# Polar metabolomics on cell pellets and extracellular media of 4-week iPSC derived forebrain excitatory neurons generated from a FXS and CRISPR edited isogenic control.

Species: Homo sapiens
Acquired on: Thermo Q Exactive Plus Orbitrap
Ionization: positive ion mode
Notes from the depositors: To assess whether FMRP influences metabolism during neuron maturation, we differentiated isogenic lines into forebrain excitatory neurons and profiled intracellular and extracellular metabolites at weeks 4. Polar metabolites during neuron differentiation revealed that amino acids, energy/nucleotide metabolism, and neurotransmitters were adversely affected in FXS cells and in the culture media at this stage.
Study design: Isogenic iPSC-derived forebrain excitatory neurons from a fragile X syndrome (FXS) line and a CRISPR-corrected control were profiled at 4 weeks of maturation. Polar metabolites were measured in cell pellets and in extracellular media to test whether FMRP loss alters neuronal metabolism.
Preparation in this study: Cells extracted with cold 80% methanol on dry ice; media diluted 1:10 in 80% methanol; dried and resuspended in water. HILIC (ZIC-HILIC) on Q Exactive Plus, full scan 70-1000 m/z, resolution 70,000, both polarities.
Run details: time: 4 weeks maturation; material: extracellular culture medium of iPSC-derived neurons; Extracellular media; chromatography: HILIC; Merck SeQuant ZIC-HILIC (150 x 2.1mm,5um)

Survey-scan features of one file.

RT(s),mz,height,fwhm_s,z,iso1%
82,76.040,4.4e4,17,-,-
82,105.074,3.6e4,16,-,-
83,150.086,6.5e4,76,-,-
83,149.090,6.3e4,33,-,-
83,245.101,5.5e4,43,-,-
83,104.037,5.1e4,42,-,-
83,182.118,4.4e4,19,-,-
83,297.242,4.1e4,13,-,-
83,133.101,4.0e4,19,-,-
85,182.190,1.1e5,56,-,-
85,223.169,5.1e4,41,-,-
85,208.170,5.0e4,29,-,-
85,239.128,5.0e4,31,-,-
85,187.144,4.4e4,31,-,-
85,139.106,3.8e4,9,-,-
86,339.312,1.7e5,62,-,-
86,112.040,4.8e4,41,-,-
86,200.165,4.5e4,27,-,-
86,142.159,4.2e4,16,-,-
86,980.276,3.8e4,11,-,-
87,93.022,6.2e4,74,-,-
87,238.180,5.4e4,26,-,-
87,174.113,5.4e4,10,-,-
87,215.103,4.7e4,6,-,-
87,133.064,4.0e4,10,-,-
89,120.102,1.3e5,7,-,-
89,170.129,5.2e4,56,-,-
89,230.140,5.0e4,10,-,-
90,75.056,2.6e5,122,-,-
90,166.975,6.7e4,67,-,-
90,194.154,4.9e4,11,-,-
90,172.072,3.7e4,7,-,-
92,111.056,7.5e5,33,-,-
92,91.095,4.2e4,19,-,-
92,225.196,4.1e4,19,-,-
92,133.080,4.0e4,23,-,-
92,95.025,3.9e4,10,-,-
93,154.990,1.2e5,74,-,-
93,87.045,5.7e4,19,-,-
93,186.088,5.0e4,7,-,-
